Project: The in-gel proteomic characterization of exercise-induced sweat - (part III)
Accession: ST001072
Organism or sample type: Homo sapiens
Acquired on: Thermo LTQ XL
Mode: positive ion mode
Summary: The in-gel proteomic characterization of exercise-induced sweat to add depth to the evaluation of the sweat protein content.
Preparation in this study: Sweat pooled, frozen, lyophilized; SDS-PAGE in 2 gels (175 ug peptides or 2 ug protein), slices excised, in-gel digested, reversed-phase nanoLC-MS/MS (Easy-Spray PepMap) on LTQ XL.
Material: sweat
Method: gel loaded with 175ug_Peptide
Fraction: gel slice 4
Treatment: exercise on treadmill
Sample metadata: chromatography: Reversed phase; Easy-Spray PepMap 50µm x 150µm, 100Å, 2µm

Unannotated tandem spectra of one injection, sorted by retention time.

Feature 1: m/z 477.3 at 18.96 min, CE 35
• 236.2 — 36
• 247.1 — 23
• 335.2 — 10
• 347.3 — 20
• 363.0 — 17
• 364.1 — 20
• 380.4 — 11
• 382.8 — 20
• 383.8 — 11
• 406.1 — 37
• 433.0 — 10
• 440.9 — 11
• 442.2 — 52
• 456.9 — 19
• 458.3 — 26
• 459.1 — 100
• 460.1 — 45
• 476.9 — 14

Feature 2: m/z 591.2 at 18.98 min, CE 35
• 476.7 — 7
• 496.9 — 9
• 531.2 — 100
• 546.2 — 11
• 547.2 — 7
• 549.2 — 3
• 553.4 — 4
• 555.7 — 4
• 572.4 — 9
• 573.1 — 26
• 573.8 — 10
• 581.5 — 3

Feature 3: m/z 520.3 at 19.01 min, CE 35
• 425.9 — 4
• 426.9 — 4
• 460.3 — 3
• 477.4 — 100
• 478.4 — 16
• 483.8 — 4
• 501.1 — 5
• 501.9 — 25
• 503.0 — 16

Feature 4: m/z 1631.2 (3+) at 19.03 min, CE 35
• 713.7 — 34
• 875.4 — 28
• 1293.9 — 72
• 1365.6 — 28
• 1421.0 — 24
• 1467.0 — 26
• 1500.7 — 47
• 1510.4 — 24
• 1549.0 — 37
• 1556.6 — 39
• 1557.6 — 100
• 1558.5 — 31
• 1565.5 — 24
• 1574.7 — 34
• 1606.5 — 52
• 1612.3 — 25
• 1751.0 — 24
• 1906.2 — 27

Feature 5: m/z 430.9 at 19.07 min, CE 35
• 159.0 — 17
• 295.0 — 7
• 316.9 — 23
• 335.8 — 7
• 336.9 — 60
• 341.1 — 14
• 342.1 — 37
• 343.0 — 17
• 358.5 — 6
• 384.9 — 6
• 386.0 — 8
• 386.8 — 6
• 394.9 — 8
• 412.1 — 57
• 412.9 — 100
• 414.0 — 15
• 421.4 — 9
• 431.0 — 17

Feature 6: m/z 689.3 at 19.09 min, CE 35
• 515.3 — 5
• 553.5 — 5
• 574.7 — 18
• 575.3 — 100
• 591.3 — 3
• 592.9 — 5
• 594.8 — 4
• 595.8 — 5
• 629.1 — 41
• 652.8 — 4
• 670.6 — 23
• 671.5 — 21
• 672.6 — 5

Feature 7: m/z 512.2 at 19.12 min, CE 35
• 167.9 — 17
• 186.1 — 10
• 204.1 — 41
• 366.3 — 23
• 398.0 — 12
• 417.9 — 24
• 418.9 — 25
• 440.1 — 10
• 451.1 — 55
• 452.2 — 13
• 468.7 — 11
• 476.0 — 15
• 477.0 — 11
• 493.3 — 57
• 494.0 — 100
• 494.8 — 58
• 503.0 — 16
• 512.2 — 12

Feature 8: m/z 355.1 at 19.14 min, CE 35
• 261.1 — 4
• 267.0 — 100
• 284.9 — 13
• 310.9 — 4
• 335.9 — 5
• 336.9 — 44
• 337.9 — 8
• 339.1 — 4
• 354.8 — 5

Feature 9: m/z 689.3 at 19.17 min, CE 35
• 515.3 — 5
• 553.2 — 7
• 569.4 — 3
• 575.3 — 100
• 591.3 — 4
• 594.8 — 5
• 595.7 — 4
• 628.2 — 3
• 629.2 — 34
• 645.3 — 3
• 653.0 — 8
• 670.7 — 23
• 671.6 — 18

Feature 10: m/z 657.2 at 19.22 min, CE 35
• 204.1 — 26
• 274.1 — 15
• 366.1 — 65
• 520.9 — 9
• 537.5 — 12
• 543.0 — 27
• 559.4 — 11
• 560.4 — 19
• 561.4 — 16
• 562.8 — 23
• 563.8 — 13
• 597.2 — 65
• 612.7 — 10
• 621.1 — 29
• 637.3 — 15
• 638.4 — 39
• 639.1 — 100
• 640.0 — 31

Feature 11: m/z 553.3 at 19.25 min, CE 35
• 421.5 — 3
• 422.3 — 27
• 438.5 — 17
• 458.8 — 3
• 482.0 — 3
• 493.3 — 100
• 511.4 — 4
• 516.7 — 4
• 518.3 — 17
• 534.9 — 33
• 536.1 — 39

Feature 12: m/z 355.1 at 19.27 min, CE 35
• 241.0 — 4
• 261.1 — 3
• 267.1 — 100
• 284.9 — 13
• 335.0 — 3
• 336.9 — 60
• 338.0 — 6
• 339.2 — 4
• 354.8 — 8
